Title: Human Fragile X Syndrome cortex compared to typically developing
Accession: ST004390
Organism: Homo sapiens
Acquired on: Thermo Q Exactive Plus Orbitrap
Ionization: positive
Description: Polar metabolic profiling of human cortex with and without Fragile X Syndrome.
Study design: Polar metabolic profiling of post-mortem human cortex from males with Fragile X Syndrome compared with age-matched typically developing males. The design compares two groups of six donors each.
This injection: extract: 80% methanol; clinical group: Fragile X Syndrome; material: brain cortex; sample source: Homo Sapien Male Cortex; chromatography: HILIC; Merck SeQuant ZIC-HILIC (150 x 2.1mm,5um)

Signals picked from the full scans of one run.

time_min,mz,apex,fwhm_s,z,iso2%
6.34,160.060,2.3e5,20,-,-
6.34,658.654,1.8e5,23,-,-
6.34,688.411,1.5e5,22,-,-
6.34,261.144,1.0e5,64,-,-
6.34,120.066,8.9e4,26,-,-
6.34,159.157,6.2e4,9,-,-
6.36,194.118,5.2e5,95,-,-
6.36,156.042,4.3e5,6,-,-
6.36,141.139,4.1e5,194,-,-
6.36,191.103,2.8e5,30,-,-
6.36,183.186,2.4e5,6,-,-
6.36,658.611,2.2e5,6,-,-
6.36,167.154,2.1e5,53,-,-
6.36,243.186,2.1e5,9,-,-
6.36,137.107,2.1e5,14,-,-
6.36,122.097,1.5e5,23,-,-
6.36,165.139,1.4e5,10,-,-
6.36,658.479,1.3e5,20,-,-
6.36,74.024,9.7e4,17,-,-
6.36,127.123,8.1e4,16,-,-
6.36,118.123,6.6e4,22,-,-
6.36,169.134,6.1e4,10,-,-
6.39,148.097,4.8e5,22,-,-
6.39,194.085,2.9e5,134,-,-
6.39,182.048,1.8e5,17,-,-
6.39,223.119,9.5e4,16,-,-
6.39,313.176,6.7e4,33,-,-
6.39,172.097,6.3e4,23,-,-
6.41,227.114,5.6e5,39,1,-
6.41,146.027,3.8e5,41,-,-
6.41,182.165,3.0e5,226,-,-
6.41,288.203,2.7e5,30,-,-
6.41,98.097,2.4e5,236,-,-
6.41,114.111,2.4e5,194,-,-
6.41,478.197,1.8e5,35,-,-
6.41,217.068,1.2e5,14,-,-
6.43,210.196,5.4e5,204,-,-
6.43,311.179,2.3e5,35,-,-
6.43,314.171,1.9e5,33,-,-
6.43,216.030,1.6e5,20,-,-
6.43,214.099,1.4e5,72,-,-
6.43,500.178,7.8e4,26,-,-
6.43,316.284,6.8e4,36,-,-
6.43,158.118,4.9e4,13,-,-
6.46,168.066,2.2e5,38,-,-
6.46,688.637,1.3e5,12,-,-
6.46,203.103,9.7e4,25,-,-
6.46,300.677,8.0e4,13,-,-
6.46,224.113,7.1e4,23,-,-
6.46,203.053,5.8e4,7,-,-
6.48,100.022,1.1e5,33,-,-
6.48,688.775,1.1e5,28,-,-
6.48,213.085,8.4e4,17,-,-
6.48,256.263,6.8e4,26,-,-
6.48,192.074,6.7e4,10,-,-
6.51,267.059,5.5e5,14,1,-
6.51,109.076,2.0e5,46,-,-
6.51,216.123,1.4e5,36,-,-
6.51,247.075,1.3e5,26,-,-
6.51,81.045,1.1e5,89,-,-
6.51,688.730,1.0e5,19,-,-
6.51,488.394,7.0e4,12,-,-
6.51,160.133,6.0e4,17,-,-
6.51,118.095,5.4e4,13,-,-
6.53,126.055,3.9e5,36,-,-
6.53,270.145,3.9e5,30,-,-
6.53,260.053,3.2e5,20,-,-
6.53,118.091,2.6e5,13,-,-
6.53,721.335,2.1e5,10,-,-
6.53,302.207,1.4e5,29,-,-
6.53,786.164,1.3e5,27,-,-
6.53,73.078,7.3e4,13,-,-
6.53,356.218,6.8e4,13,-,-
6.53,365.207,5.3e4,12,-,-
6.56,160.097,5.9e5,22,-,-
6.56,162.050,3.3e5,14,-,-
6.56,193.095,1.1e5,32,-,-
6.56,158.045,9.9e4,19,-,-
6.58,257.074,4.2e5,17,-,-
6.58,639.049,3.0e5,33,-,-
6.58,118.083,2.5e5,14,-,-
6.58,273.048,1.6e5,14,-,-
6.58,269.112,9.5e4,42,-,-
6.58,164.074,7.4e4,16,-,-
6.60,257.124,3.7e5,26,-,-
6.60,146.081,3.0e5,25,-,-
6.60,327.056,2.3e5,13,-,-
6.60,850.731,1.6e5,26,3,-
6.60,205.101,1.6e5,23,-,-
6.60,120.091,1.5e5,17,-,-
6.60,147.047,1.5e5,17,-,-
6.60,119.084,1.5e5,19,-,-
6.60,271.143,1.3e5,71,-,-
6.60,941.884,1.3e5,26,-,-
6.60,212.979,1.1e5,14,-,-
6.60,234.097,8.1e4,14,-,-
6.60,238.074,6.8e4,10,-,-
6.60,147.065,6.7e4,29,-,-
6.63,153.041,6.0e5,23,-,-
6.63,118.082,2.7e5,20,-,-
